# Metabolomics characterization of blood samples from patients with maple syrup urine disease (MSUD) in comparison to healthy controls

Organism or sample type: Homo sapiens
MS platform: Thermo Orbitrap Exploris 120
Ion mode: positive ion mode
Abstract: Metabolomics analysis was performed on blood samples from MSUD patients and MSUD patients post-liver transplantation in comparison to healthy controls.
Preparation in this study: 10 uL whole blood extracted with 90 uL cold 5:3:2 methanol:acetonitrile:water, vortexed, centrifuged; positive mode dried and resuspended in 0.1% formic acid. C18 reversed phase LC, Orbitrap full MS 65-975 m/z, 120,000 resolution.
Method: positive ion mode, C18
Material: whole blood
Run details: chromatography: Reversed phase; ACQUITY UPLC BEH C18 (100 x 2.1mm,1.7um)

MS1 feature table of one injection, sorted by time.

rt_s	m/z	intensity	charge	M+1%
391	282.221	1.1e7	-	-
391	415.309	5.8e6	-	-
391	458.382	4.7e6	-	-
391	300.289	3.9e6	-	-
391	479.311	2.2e6	-	-
391	419.277	1.6e6	-	-
391	675.542	7.9e6	1	47
391	257.260	7.0e6	-	-
391	316.320	5.2e6	-	-
391	326.305	3.6e6	-	-
392	228.196	6.9e6	-	-
392	97.065	6.9e6	-	-
392	195.174	4.0e6	-	-
393	149.132	1.3e7	-	-
393	209.190	6.3e6	-	-
393	452.312	4.1e6	-	-
393	299.305	4.0e6	-	-
393	581.398	3.2e6	-	-
393	198.221	2.8e6	-	-
393	70.820	2.8e6	-	-
393	142.159	2.8e6	-	-
393	70.569	1.2e7	-	-
393	283.193	7.0e6	-	-
393	70.570	7.0e6	-	-
393	191.179	6.8e6	-	-
393	167.143	5.8e6	-	-
393	281.030	4.8e6	-	-
393	205.195	4.6e6	-	-
393	283.536	4.4e6	-	-
393	303.056	3.5e6	-	-
393	408.307	3.2e6	-	-
393	223.205	2.8e6	-	-
393	70.821	2.7e6	-	-
393	86.097	1.9e6	-	-
394	80.152	2.1e6	-	-
394	177.164	8.0e6	-	-
394	481.349	4.6e6	-	-
394	504.305	4.6e6	-	-
394	701.557	3.9e6	-	-
394	480.343	3.5e6	-	-
394	264.268	3.3e6	-	-
394	150.136	1.9e6	-	-
395	267.258	5.2e6	-	-
395	125.096	5.2e6	-	-
395	111.081	5.0e6	-	-
395	240.268	5.0e6	-	-
395	111.117	1.9e6	-	-
395	338.341	3.0e6	-	-
395	704.521	7.5e6	1	51
395	441.356	3.2e6	-	-
395	798.538	2.4e6	-	-
395	518.321	2.2e6	-	-
395	426.357	2.1e6	-	-
395	80.162	1.7e6	-	-
395	135.080	1.5e6	-	-
396	752.518	5.1e6	-	-
396	465.353	3.2e6	-	-
396	79.076	2.1e6	-	-
396	122.126	1.6e6	-	-
396	90.055	1.3e6	-	-
396	379.281	4.0e6	-	-
396	734.567	3.8e6	1	53
396	458.383	3.5e6	-	-
396	531.392	3.0e6	-	-
396	357.299	2.9e6	-	-
396	296.258	2.6e6	-	-
396	74.061	2.2e6	-	-
396	466.355	1.9e6	-	-
396	227.175	1.4e6	-	-
397	756.552	1.0e7	1	52
397	296.294	1.0e7	1	26
397	369.260	3.9e6	-	-
397	442.320	2.6e6	-	-
397	495.328	2.0e6	-	-
397	768.492	1.9e6	-	-
397	419.277	1.8e6	-	-
397	228.232	3.3e6	-	-
397	196.169	1.6e6	-	-
397	452.368	1.4e6	-	-
398	112.896	3.4e6	-	-
398	779.538	1.4e6	-	-
398	158.154	1.2e6	-	-
398	251.161	1.1e6	-	-
398	301.140	1.2e7	-	-
398	466.330	8.5e6	1	45
399	356.263	1.3e7	-	-
399	488.310	3.7e6	-	-
399	509.278	2.1e6	-	-
399	778.534	2.9e6	-	-
399	280.162	2.0e6	-	-
399	166.086	1.5e6	-	-
399	83.069	1.3e6	-	-
399	427.302	1.2e6	-	-
400	191.070	8.4e6	-	-
400	121.028	8.3e6	-	-
400	492.404	3.9e6	-	-
400	478.389	3.0e6	-	-
400	190.050	2.9e6	-	-
400	139.039	2.2e6	-	-
400	804.548	2.2e6	-	-
400	323.294	2.0e6	-	-
400	433.240	1.4e6	-	-
400	279.251	1.1e6	-	-
400	167.034	4.9e6	-	-
400	454.291	4.6e6	-	-
400	297.101	3.8e6	-	-
400	344.351	2.3e6	-	-
400	151.072	9.8e5	-	-
401	325.320	5.6e6	-	-
401	567.580	3.7e6	-	-
401	255.251	2.4e6	-	-
401	303.054	1.6e6	-	-
401	71.073	1.6e6	-	-
401	72.045	1.3e6	-	-
401	299.175	1.2e6	-	-
401	275.272	1.2e7	-	-
401	371.315	1.1e7	-	-
401	276.276	4.1e6	-	-
401	589.565	3.7e6	1	60
401	783.569	3.4e6	-	-
401	398.282	2.0e6	-	-
401	77.576	1.9e6	-	-
401	223.154	1.9e6	-	-
401	104.135	8.9e5	-	-
402	89.116	7.1e6	-	-
402	409.270	5.8e6	-	-
402	332.292	4.4e6	-	-
402	336.325	3.4e6	-	-
402	101.060	2.1e6	-	-
402	77.578	1.4e6	-	-
402	342.225	1.2e6	-	-
402	88.097	1.1e6	-	-
402	219.211	1.0e6	-	-
402	179.179	9.3e5	-	-
402	282.371	2.6e6	-	-
402	84.067	2.5e6	-	-
402	388.341	2.0e6	-	-
402	381.296	1.5e6	-	-
402	84.096	1.5e6	-	-
402	281.195	3.9e6	-	-
402	425.214	2.7e6	-	-
402	504.342	1.2e6	-	-
403	182.985	2.4e6	-	-
403	482.359	1.9e6	-	-
403	79.055	1.1e6	-	-
403	94.045	2.2e6	-	-
403	136.021	1.6e6	-	-
403	474.353	1.5e6	-	-
403	276.122	1.5e6	-	-
403	623.316	1.4e6	-	-
403	449.322	1.3e6	-	-
403	138.906	1.1e6	-	-
403	433.240	8.9e5	-	-
404	84.078	1.6e6	-	-
404	82.538	1.0e6	-	-
404	188.070	1.9e6	-	-
404	89.071	8.0e5	-	-
405	202.044	5.3e6	-	-
405	166.086	1.5e6	-	-
405	172.133	9.1e5	-	-
405	401.341	6.7e6	1	33
405	102.147	3.0e6	-	-
405	465.370	1.5e6	-	-
405	90.055	1.4e6	-	-
405	283.839	1.1e6	-	-
405	114.066	1.0e6	-	-
405	228.196	9.5e5	-	-
405	387.234	9.0e5	-	-
405	130.065	8.9e5	-	-
406	154.042	6.8e6	-	-
406	282.367	3.1e6	-	-
406	298.310	1.6e6	-	-
406	205.097	1.2e6	-	-
406	246.229	7.9e5	-	-
406	88.076	7.3e6	-	-
406	156.039	2.3e6	-	-
406	983.276	2.2e6	-	-
406	419.314	1.4e6	-	-
406	106.951	9.1e5	-	-
406	502.377	8.9e5	-	-
406	106.086	8.3e5	-	-
407	524.370	5.2e6	1	33
407	562.326	2.0e6	-	-
407	103.125	1.8e6	-	-
407	272.794	1.2e6	-	-
407	456.323	9.6e5	-	-
407	546.352	4.1e6	1	33
407	441.297	2.4e6	1	31
407	691.396	2.4e6	1	39
407	675.422	2.3e6	-	-
407	670.466	1.9e6	-	-
408	653.440	2.2e6	1	62
408	421.328	1.3e6	-	-
408	754.526	1.2e6	-	-
408	388.253	8.3e5	-	-
408	96.922	1.1e7	-	-
408	744.552	1.5e6	1	46
408	313.790	1.2e6	-	-
408	355.774	1.2e6	-	-
408	270.797	1.1e6	-	-
409	404.206	1.9e6	-	-
409	249.157	2.3e6	-	-
409	357.267	2.2e6	-	-
409	165.925	2.0e6	-	-
409	196.865	1.6e6	-	-
409	453.342	1.4e6	-	-
409	984.274	1.4e6	-	-
409	183.896	1.2e6	-	-
409	711.540	8.8e5	-	-
409	167.107	8.4e5	-	-
409	158.154	8.2e5	-	-
410	321.315	6.7e6	1	29
410	619.613	4.6e6	-	-
410	362.240	3.1e6	-	-
410	475.325	2.8e6	-	-
410	172.956	2.0e6	-	-
410	355.244	1.4e6	-	-
410	106.086	9.3e5	-	-
410	296.294	8.4e5	-	-
410	74.097	2.9e6	-	-
410	303.304	1.5e6	-	-
410	288.768	1.2e6	-	-
410	360.323	1.0e6	-	-
410	115.095	1.0e6	-	-
410	551.354	9.3e5	-	-
410	589.435	8.1e5	-	-
410	980.277	3.5e6	1	93
410	593.596	1.7e6	-	-
410	223.884	1.6e6	-	-
410	925.653	1.4e6	-	-
410	212.839	1.3e6	-	-
410	295.187	1.2e6	-	-
410	416.311	1.1e6	-	-
410	357.772	1.0e6	-	-
410	766.534	9.7e5	-	-
410	409.183	8.5e5	-	-
410	609.360	8.0e5	-	-
411	447.344	1.1e6	-	-
411	718.537	9.3e5	-	-
411	376.239	8.4e5	-	-
411	112.896	1.1e7	-	-
411	435.344	7.9e6	1	30
411	282.193	2.0e6	-	-
411	299.813	1.9e6	-	-
411	297.816	1.8e6	-	-
411	413.361	1.8e6	-	-
411	451.318	1.6e6	-	-
411	214.836	1.4e6	-	-
411	281.842	1.3e6	-	-
411	457.275	1.0e6	-	-
411	373.746	9.0e5	-	-
411	521.380	8.7e5	-	-
411	536.164	7.9e5	-	-
412	808.582	2.7e6	1	53
412	215.125	1.6e6	-	-
412	241.855	1.5e6	-	-
412	135.080	1.2e6	-	-
412	340.809	1.1e6	-	-
412	110.020	1.0e6	-	-
412	270.797	8.4e5	-	-
412	198.862	1.7e6	-	-
412	289.292	1.4e6	-	-
412	227.175	1.3e6	-	-
412	315.787	1.3e6	-	-
412	830.565	1.2e6	-	-
412	317.193	1.1e6	-	-
412	122.925	1.0e6	-	-
412	282.850	8.1e5	-	-
412	170.854	7.9e5	-	-
413	282.272	6.8e6	-	-
413	151.035	2.3e6	-	-
413	170.066	2.2e6	-	-
413	266.877	1.5e6	-	-
413	324.835	1.2e6	-	-
413	167.154	1.1e6	-	-
413	305.182	1.0e6	-	-
413	281.164	9.9e5	-	-
413	102.137	9.7e5	-	-
413	207.099	8.6e5	-	-
413	516.295	1.6e6	-	-
413	388.183	1.6e6	-	-
413	282.363	1.4e6	-	-
413	433.240	1.1e6	-	-
413	481.261	9.8e5	-	-
413	141.913	8.4e5	-	-
414	282.198	1.1e6	-	-
414	225.881	1.0e6	-	-
414	208.918	1.0e6	-	-
414	197.873	1.0e6	-	-
414	301.162	9.1e5	-	-
414	419.294	8.5e5	-	-
414	102.132	2.9e6	-	-
414	89.109	8.1e5	-	-
415	529.464	2.5e6	-	-
415	85.085	1.3e7	-	-
415	253.240	3.3e6	-	-
415	266.243	2.0e6	-	-
415	450.532	1.3e6	-	-
415	103.134	1.1e6	-	-
415	280.162	1.1e6	-	-
416	507.317	1.3e7	1	30
416	493.276	1.2e7	1	23
416	118.065	9.8e6	-	-
416	95.086	8.9e6	-	-
416	91.055	8.5e6	-	-
416	157.122	7.5e6	-	-
416	97.065	7.2e6	-	-
416	523.291	5.5e6	1	36
416	167.106	5.0e6	-	-
416	318.300	5.0e6	-	-
416	551.318	4.3e6	1	33
416	433.385	4.3e6	1	44
416	83.050	4.2e6	-	-
416	131.085	4.1e6	-	-
416	149.096	4.1e6	-	-
416	472.435	3.4e6	-	-
416	550.310	3.0e6	-	-
416	357.299	3.0e6	-	-
416	112.338	2.9e6	-	-
416	233.131	2.7e6	-	-
416	111.117	2.5e6	-	-
416	112.340	2.5e6	-	-
416	97.101	2.2e6	-	-
416	275.277	2.2e6	-	-
416	211.193	1.9e6	-	-
416	410.165	1.8e6	-	-
416	95.049	1.6e6	-	-
416	475.286	1.5e6	-	-
416	586.456	1.5e6	-	-
416	230.247	1.1e6	-	-
416	112.589	1.1e6	-	-
416	383.276	9.2e5	-	-
416	528.497	1.3e7	1	35
416	425.135	1.1e7	1	26
416	528.462	6.4e6	-	-
416	534.337	5.6e6	-	-
416	93.070	4.5e6	-	-
416	593.386	4.4e6	-	-
416	403.360	4.0e6	-	-
416	458.420	2.7e6	1	49
416	79.055	2.0e6	-	-
416	287.221	2.0e6	-	-
416	227.164	1.7e6	-	-
416	389.250	1.4e6	-	-
416	101.060	1.4e6	-	-
416	457.276	1.2e6	-	-
416	517.369	1.2e6	-	-
416	255.237	1.1e6	-	-
417	517.347	2.3e6	-	-
417	191.121	2.2e6	-	-
417	455.164	1.8e6	-	-
417	297.242	1.1e6	-	-
417	516.330	8.7e5	-	-
417	80.082	8.0e5	-	-
417	394.346	1.0e7	1	31
417	473.351	5.3e6	-	-
417	588.430	2.4e6	-	-
417	416.310	1.2e6	-	-
417	319.303	9.1e5	-	-
417	530.389	9.5e6	-	-
417	304.299	6.4e6	1	25
417	332.330	3.6e6	-	-
417	302.305	3.0e6	-	-
417	581.398	1.6e6	-	-
417	783.514	1.2e6	-	-
417	432.279	1.2e6	-	-
417	88.097	1.2e6	-	-
417	163.148	1.1e6	-	-
417	591.582	1.1e6	-	-
418	102.124	2.5e6	-	-
418	404.363	1.1e6	-	-
418	433.240	1.0e6	-	-
418	651.427	8.5e5	-	-
418	725.556	8.4e6	1	45
418	704.577	4.0e6	1	35
418	487.359	2.4e6	-	-
418	163.072	2.3e6	-	-
418	502.315	1.9e6	-	-
418	742.533	1.8e6	-	-
418	330.336	1.6e6	-	-
418	84.096	1.1e6	-	-
418	227.175	9.3e5	-	-
419	217.104	1.6e6	-	-
419	333.334	1.4e6	-	-
419	516.294	1.4e6	-	-
419	295.187	9.3e5	-	-
419	80.050	1.2e7	-	-
419	838.507	1.4e6	-	-
419	135.080	9.8e5	-	-
420	703.574	1.0e7	-	-
420	281.164	9.8e5	-	-
420	166.086	8.6e5	-	-
420	758.568	1.1e7	-	-
420	741.529	3.3e6	-	-
420	142.159	2.5e6	-	-
420	463.375	2.4e6	-	-
420	378.196	2.2e6	-	-
420	643.504	1.8e6	-	-
420	393.209	1.7e6	-	-
420	282.369	1.2e6	-	-
